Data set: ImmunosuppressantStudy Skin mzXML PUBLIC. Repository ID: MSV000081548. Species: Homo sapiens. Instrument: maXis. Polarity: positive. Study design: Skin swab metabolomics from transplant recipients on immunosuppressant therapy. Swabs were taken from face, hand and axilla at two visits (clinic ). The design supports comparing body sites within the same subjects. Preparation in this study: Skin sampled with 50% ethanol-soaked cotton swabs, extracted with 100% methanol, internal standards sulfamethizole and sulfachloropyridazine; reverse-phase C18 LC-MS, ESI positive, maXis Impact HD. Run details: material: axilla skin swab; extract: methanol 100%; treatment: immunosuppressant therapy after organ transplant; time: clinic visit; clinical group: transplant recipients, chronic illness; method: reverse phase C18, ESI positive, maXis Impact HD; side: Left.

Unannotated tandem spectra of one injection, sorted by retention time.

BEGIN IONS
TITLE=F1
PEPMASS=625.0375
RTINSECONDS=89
622.0289 100
623.0308 42
540.0069 16
393.9698 6
477.9930 6
475.9938 5
558.0115 5
413.9731 5
455.9890 4
351.9554 4
541.0098 4
331.9527 4
415.9726 3
291.9380 2
394.9734 2
267.9420 2
290.9295 2
END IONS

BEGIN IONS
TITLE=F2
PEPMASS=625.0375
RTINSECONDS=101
622.0280 100
623.0329 30
540.0053 15
477.9900 9
558.0147 6
331.9539 5
455.9839 5
393.9710 4
541.0102 4
478.9920 4
289.9438 3
415.9709 3
475.9958 3
413.9785 3
371.9672 2
246.9222 2
622.9318 2
END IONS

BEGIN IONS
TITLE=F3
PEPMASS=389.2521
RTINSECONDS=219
389.2489 100
214.9802 11
129.0589 9
289.0356 8
97.0247 7
135.9746 7
275.0205 7
310.2675 7
349.1556 7
255.0784 7
293.0922 7
149.0256 7
330.9575 5
END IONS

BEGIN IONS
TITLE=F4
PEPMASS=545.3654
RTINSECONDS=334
545.3657 100
503.3111 11
204.9649 7
178.0165 7
222.9601 7
331.1385 7
247.0796 6
290.0897 6
115.9640 6
436.7848 6
542.4576 6
504.3232 5
505.3094 4
END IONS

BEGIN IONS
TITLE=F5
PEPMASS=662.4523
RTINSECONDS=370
662.4512 100
119.1052 14
253.1485 12
275.9494 12
508.7227 11
END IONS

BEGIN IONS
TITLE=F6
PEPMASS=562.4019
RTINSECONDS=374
562.4017 100
142.9399 12
476.8965 12
END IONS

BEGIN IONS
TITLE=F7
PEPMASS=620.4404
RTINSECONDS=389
620.4426 100
540.0052 72
477.9894 33
558.0136 29
393.9729 13
455.9848 12
289.9443 9
475.9931 9
291.9356 9
331.9553 8
541.0062 8
415.9682 8
413.9761 7
285.9570 6
329.9557 6
353.9540 6
245.9397 5
287.9532 5
352.9384 5
248.9170 5
457.9785 5
354.9390 5
267.9428 5
292.9215 5
414.9638 5
311.9408 5
122.9918 4
351.9633 4
END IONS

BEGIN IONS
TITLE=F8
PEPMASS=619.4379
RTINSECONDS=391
619.4387 100
540.0021 50
477.9825 22
558.0107 13
415.9712 9
475.9951 9
351.9600 8
495.9974 7
393.9704 6
270.0028 5
274.9329 5
269.9237 4
245.9426 4
559.2783 4
413.9705 4
192.9769 4
309.9552 4
311.9477 4
352.9500 4
333.9528 4
287.9384 4
373.9662 4
289.9401 3
455.9893 3
169.0013 3
309.9039 3
395.9564 3
291.9136 3
END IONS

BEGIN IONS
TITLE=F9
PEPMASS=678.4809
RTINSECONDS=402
678.4830 100
194.9989 5
184.0718 5
381.1786 5
381.9255 5
443.2843 5
637.3077 3
END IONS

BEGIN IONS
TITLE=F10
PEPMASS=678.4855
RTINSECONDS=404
678.4843 100
296.8785 2
232.1459 2
173.1375 2
444.9675 2
545.2484 2
284.2727 1
215.9073 1
676.8777 1
END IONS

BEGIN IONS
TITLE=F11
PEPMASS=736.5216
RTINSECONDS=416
736.5246 100
218.9428 4
607.2670 4
349.7360 4
694.4037 4
459.7272 4
532.5986 3
341.1483 3
733.6093 3
END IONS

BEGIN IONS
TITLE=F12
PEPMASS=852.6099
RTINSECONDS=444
852.6087 100
575.5020 1
489.8962 1
848.5529 1
176.1669 1
191.1448 1
END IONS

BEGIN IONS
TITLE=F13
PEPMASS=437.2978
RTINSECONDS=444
437.2976 100
331.2129 18
429.2752 17
129.0704 13
383.2155 13
427.3000 11
336.1469 10
END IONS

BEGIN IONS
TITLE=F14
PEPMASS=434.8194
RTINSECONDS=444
214.2541 100
427.2995 100
369.2565 92
151.1448 89
154.0526 89
174.1612 86
273.1811 86
311.2263 86
375.3465 86
429.2555 86
173.1534 83
204.1134 83
371.2306 83
387.2677 67
273.1528 64
433.2567 58
389.2615 56
END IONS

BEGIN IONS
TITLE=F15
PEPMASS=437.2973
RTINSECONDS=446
437.2981 100
387.2398 8
434.3122 8
189.0114 7
140.1090 7
163.0793 7
213.1187 7
177.0667 6
228.1282 6
323.1461 6
173.1558 6
315.7776 6
369.2602 6
390.2443 4
END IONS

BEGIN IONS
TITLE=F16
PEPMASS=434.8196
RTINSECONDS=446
370.2517 100
387.2723 96
369.2618 79
252.8825 74
137.0637 68
155.0726 68
234.1226 66
231.0128 62
232.1340 62
115.1103 58
311.2177 58
432.2644 58
117.0927 57
429.2908 57
214.1087 40
313.1972 40
371.2437 40
END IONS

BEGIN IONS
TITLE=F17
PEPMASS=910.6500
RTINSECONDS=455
910.6512 100
906.7032 1
908.6132 1
117.1207 1
173.1578 1
END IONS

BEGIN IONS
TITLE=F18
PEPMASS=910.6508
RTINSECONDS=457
910.6501 100
907.7007 1
END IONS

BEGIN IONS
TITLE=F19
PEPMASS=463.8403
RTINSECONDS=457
429.2781 100
331.2167 65
369.2606 59
115.1122 58
117.0894 52
311.2174 45
447.2943 45
313.2018 45
389.2458 45
427.3031 39
173.1542 35
115.0844 35
90.9746 34
116.1163 33
94.0725 32
439.3023 32
387.2781 31
END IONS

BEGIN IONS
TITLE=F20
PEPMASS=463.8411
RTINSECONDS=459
389.2493 100
370.2550 93
369.2593 87
371.2419 87
115.1146 77
387.2374 64
101.0897 61
427.3084 61
254.1889 58
329.2276 58
445.3111 57
173.1537 55
447.2914 55
231.1969 54
429.2759 54
448.2990 54
79.9154 52
END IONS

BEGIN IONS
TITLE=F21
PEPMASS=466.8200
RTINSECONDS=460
466.8168 100
369.2661 14
412.0446 14
389.2590 11
END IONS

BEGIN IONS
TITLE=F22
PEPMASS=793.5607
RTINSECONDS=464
793.5624 100
133.0883 12
265.1124 9
791.4934 9
211.0506 7
692.8309 7
184.0719 7
250.9857 7
289.1405 7
233.0114 6
170.0359 6
568.7800 6
380.9068 6
177.1250 5
512.2183 5
283.2638 5
END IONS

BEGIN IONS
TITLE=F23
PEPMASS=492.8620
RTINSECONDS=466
173.1542 100
371.2361 53
389.2458 44
247.0229 40
361.1532 39
429.2693 36
363.1732 35
487.3187 35
140.0734 34
272.1447 34
313.2103 34
369.3205 34
309.1003 33
427.3135 33
184.0583 32
233.1755 32
362.0242 32
370.2611 31
END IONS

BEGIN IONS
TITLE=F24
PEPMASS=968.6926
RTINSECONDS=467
968.6904 100
115.1149 1
173.1514 1
964.8998 1
966.7487 1
159.1258 1
116.1183 1
965.7399 1
190.0200 1
232.1998 1
407.2395 1
965.5715 1
161.0710 1
194.0157 1
173.1243 1
964.4765 1
966.1533 1
END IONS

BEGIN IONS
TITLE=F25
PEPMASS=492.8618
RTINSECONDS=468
173.1524 100
311.2174 75
369.2607 72
117.0902 58
115.1112 51
429.2765 47
371.2374 39
447.2924 37
389.2592 34
446.3100 30
430.2899 28
387.2737 27
448.2865 27
233.1732 27
485.3477 26
445.3095 25
231.1947 25
372.2474 23
255.1488 23
313.1966 23
215.1219 22
427.3001 20
487.3236 20
END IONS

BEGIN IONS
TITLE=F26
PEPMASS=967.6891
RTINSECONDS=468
967.6899 100
964.7394 1
173.1526 1
174.1566 1
963.7337 1
965.7352 1
231.1948 1
115.1122 1
END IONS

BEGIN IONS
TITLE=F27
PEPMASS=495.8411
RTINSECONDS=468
495.8412 100
369.2613 4
173.1500 4
389.2509 3
387.2708 3
311.2176 2
115.1106 2
371.2390 2
372.2386 2
117.0932 2
429.2866 2
370.2657 2
485.3475 2
427.2952 2
487.3270 2
486.3531 1
231.1929 1
END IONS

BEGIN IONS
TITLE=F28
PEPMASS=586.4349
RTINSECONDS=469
408.2130 100
273.0689 97
224.0974 95
399.3136 86
290.1846 84
158.9552 81
368.9614 81
434.7649 70
253.9349 57
END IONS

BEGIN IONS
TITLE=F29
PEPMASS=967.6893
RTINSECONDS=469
967.6906 100
963.7331 1
115.1118 1
173.1539 1
174.1572 1
964.7446 1
117.0921 1
END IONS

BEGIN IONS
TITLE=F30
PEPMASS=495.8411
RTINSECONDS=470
495.8403 100
369.2613 4
173.1511 4
447.2937 4
117.0910 4
311.2212 3
331.2108 3
429.2820 2
312.2254 2
313.1954 2
485.3411 2
371.2405 2
370.2619 2
385.2565 2
215.1216 1
END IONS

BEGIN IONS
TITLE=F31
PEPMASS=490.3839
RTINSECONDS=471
173.1543 100
115.1121 70
363.2154 59
445.2704 51
445.3193 51
270.3052 50
275.2751 46
311.2191 46
197.1044 45
486.3441 44
117.0926 43
274.1759 43
204.0792 41
151.9783 40
332.2157 40
175.1348 39
186.9608 39
289.2395 38
311.3315 38
473.3589 38
485.3445 38
87.0388 36
END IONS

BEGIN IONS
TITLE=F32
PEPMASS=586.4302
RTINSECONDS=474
295.9130 100
195.9708 92
525.3268 92
173.1411 89
260.9579 89
353.1637 89
524.8614 84
543.3983 84
87.0406 81
465.2662 76
368.9421 70
579.2300 70
231.1924 54
END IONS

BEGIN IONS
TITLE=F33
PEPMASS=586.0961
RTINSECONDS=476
117.0907 100
115.1128 97
543.3740 64
319.1490 57
368.9529 57
159.1411 55
213.1133 55
135.0058 53
447.2812 53
106.9713 52
371.2330 41
387.2443 40
184.8909 34
END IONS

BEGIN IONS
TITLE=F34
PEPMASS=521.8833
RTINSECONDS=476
117.0937 100
371.2429 98
445.3073 72
504.2931 57
269.1866 54
391.1975 54
163.0715 52
466.1853 52
488.3192 49
231.1995 48
389.2584 43
430.2831 43
174.1635 41
173.1515 38
387.2735 36
505.3386 34
END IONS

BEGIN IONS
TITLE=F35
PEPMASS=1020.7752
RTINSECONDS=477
173.1537 100
1020.7782 62
117.0901 37
115.1133 35
231.1944 32
174.1579 23
289.2390 13
175.1349 11
233.1760 10
290.2547 9
291.2177 9
217.1700 7
101.0877 7
659.3832 7
880.9058 7
115.0779 6
605.3066 6
864.3460 6
178.0564 6
259.0313 6
347.2871 6
852.0540 6
157.1204 6
194.1186 6
234.1843 6
1003.7451 6
118.0948 6
637.4770 6
END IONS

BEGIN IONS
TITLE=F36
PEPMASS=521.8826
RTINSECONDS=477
173.1535 100
427.2973 48
387.2676 47
429.2890 46
117.0913 43
447.2953 43
369.2581 41
115.1134 36
487.3343 32
505.3361 32
506.3325 32
371.2398 32
445.3174 30
175.1356 26
389.2499 25
428.3042 22
312.2254 22
446.3017 22
231.1923 21
255.1564 21
329.2253 20
175.1559 18
END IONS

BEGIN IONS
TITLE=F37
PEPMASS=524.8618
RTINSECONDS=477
524.8631 100
173.1540 6
371.2419 3
369.2592 3
311.2156 3
447.2920 3
505.3345 2
504.3570 2
523.2809 2
522.5947 2
488.3218 2
428.3108 2
259.0506 2
486.3498 2
430.2585 2
231.1946 2
427.2969 2
170.0854 1
115.1120 1
END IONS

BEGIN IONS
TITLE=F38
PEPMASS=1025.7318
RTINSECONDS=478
1025.7306 100
173.1533 4
1022.7905 2
1021.7748 2
231.1936 1
174.1581 1
115.1095 1
232.1976 1
116.1162 1
1005.7568 1
1023.7753 1
1023.7864 1
END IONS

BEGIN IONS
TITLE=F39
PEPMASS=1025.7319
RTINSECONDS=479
1025.7306 100
173.1534 3
1021.7797 2
231.1954 1
117.0924 1
1022.7836 1
115.1128 1
174.1580 1
175.1337 1
1023.7831 1
END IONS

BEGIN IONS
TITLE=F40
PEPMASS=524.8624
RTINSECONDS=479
524.8621 100
173.1533 2
505.3356 2
371.2406 2
369.2604 2
429.2817 1
485.3419 1
447.2968 1
115.1131 1
387.2661 1
389.2511 1
331.2083 1
311.2185 1
312.2169 1
END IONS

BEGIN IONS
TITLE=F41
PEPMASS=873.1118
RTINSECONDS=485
873.1102 100
173.1525 28
115.1123 20
429.2838 15
174.1578 13
387.2682 13
233.1801 11
371.2464 11
243.1726 11
854.5756 10
526.9571 10
427.2988 10
261.2440 9
311.2186 9
396.8978 9
607.3998 9
87.9776 8
504.3674 8
851.5937 8
456.7646 8
857.2576 8
871.1339 8
371.2044 8
283.0224 8
283.2622 7
430.3062 7
347.2738 7
870.6346 7
END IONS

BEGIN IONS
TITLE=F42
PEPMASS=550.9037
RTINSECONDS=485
115.1120 100
123.0449 85
173.1526 85
175.1330 62
137.1008 58
406.1915 55
526.2856 55
153.0899 53
280.9538 52
233.0180 50
274.1229 50
409.2193 50
389.2521 48
485.3455 45
231.1904 42
313.2022 40
429.3017 40
369.2499 35
371.2425 33
387.2689 33
END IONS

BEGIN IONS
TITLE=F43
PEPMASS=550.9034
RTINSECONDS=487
173.1531 100
115.1118 62
371.2446 32
505.3328 29
487.3257 28
117.0906 27
389.2467 23
231.1950 21
387.2791 21
427.3081 20
369.2615 18
429.2798 18
447.2875 17
231.1730 16
313.1947 16
504.3640 16
END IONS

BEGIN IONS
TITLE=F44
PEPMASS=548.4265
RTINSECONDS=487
173.1527 100
117.0934 52
231.1964 42
233.1722 39
387.2758 36
445.3111 36
311.2148 29
369.2580 29
115.1119 27
447.2965 27
543.3875 26
371.2463 24
389.2483 23
487.3317 21
313.2054 19
273.1685 18
505.3396 18
331.2061 17
312.2245 17
175.1296 16
195.9747 16
289.2379 15
255.1577 14
503.3593 14
544.3993 14
430.2819 13
END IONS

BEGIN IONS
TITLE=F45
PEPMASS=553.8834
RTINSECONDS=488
553.8835 100
173.1534 2
429.2828 2
231.1933 2
372.2433 2
273.1666 2
369.2595 2
485.3470 2
311.2215 2
552.3120 1
313.1923 1
445.3163 1
506.3346 1
387.2739 1
117.0910 1
115.1120 1
END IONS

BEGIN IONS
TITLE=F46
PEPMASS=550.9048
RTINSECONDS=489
173.1528 100
117.0909 53
371.2382 40
311.2184 35
115.1112 35
445.3113 31
231.1940 30
487.3285 29
543.3848 29
429.2826 28
485.3437 28
387.2764 21
447.2914 20
369.2628 17
505.3399 17
389.2485 16
313.1955 15
545.3641 15
544.3907 15
370.2605 14
430.2895 14
END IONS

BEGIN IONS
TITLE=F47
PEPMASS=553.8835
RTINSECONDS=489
553.8835 100
173.1540 3
371.2399 2
429.2822 2
115.1128 1
369.2592 1
505.3333 1
117.0923 1
311.2201 1
447.2939 1
427.2966 1
387.2696 1
END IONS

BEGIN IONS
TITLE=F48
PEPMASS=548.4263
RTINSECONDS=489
173.1530 100
117.0922 48
115.1132 43
371.2399 31
429.2813 31
369.2597 27
311.2184 25
231.1960 25
233.1743 24
427.3019 21
505.3348 19
487.3262 19
485.3467 16
389.2486 15
447.2907 15
445.3152 15
175.1325 15
174.1547 14
372.2411 14
331.2118 12
543.3879 12
387.2729 11
488.3293 11
545.3735 9
430.2852 8
END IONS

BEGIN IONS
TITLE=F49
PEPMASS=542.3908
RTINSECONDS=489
173.1531 100
117.0912 48
371.2423 42
115.1112 42
369.2611 40
429.2838 31
485.3423 28
445.3124 28
387.2708 25
311.2171 25
427.3018 17
430.2801 17
503.3533 14
231.1958 14
175.1305 13
313.1973 13
487.3252 10
329.2280 10
388.2779 10
446.3138 9
372.2441 9
99.0820 9
174.1564 9
389.2556 9
445.2671 9
289.2342 9
291.2171 8
118.0948 8
END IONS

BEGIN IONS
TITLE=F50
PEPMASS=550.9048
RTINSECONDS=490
173.1529 100
115.1131 43
369.2607 36
117.0913 35
429.2821 33
371.2396 27
231.1945 27
487.3259 23
311.2195 22
387.2711 20
427.3033 20
485.3413 17
445.3111 16
447.2944 14
313.1978 13
543.3845 12
233.1755 12
505.3338 12
503.3568 12
174.1567 12
389.2543 11
430.2837 11
END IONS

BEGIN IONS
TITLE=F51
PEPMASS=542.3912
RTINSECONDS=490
173.1536 100
117.0916 64
429.2837 51
311.2215 48
371.2400 37
369.2624 35
387.2693 33
445.3161 30
233.1744 27
487.3232 27
427.3001 27
115.1117 25
174.1583 25
485.3438 23
313.1990 21
175.1345 19
503.3541 18
231.1962 17
312.2206 17
255.1532 16
428.2998 14
430.2841 13
115.0775 12
370.2636 12
446.3138 11
END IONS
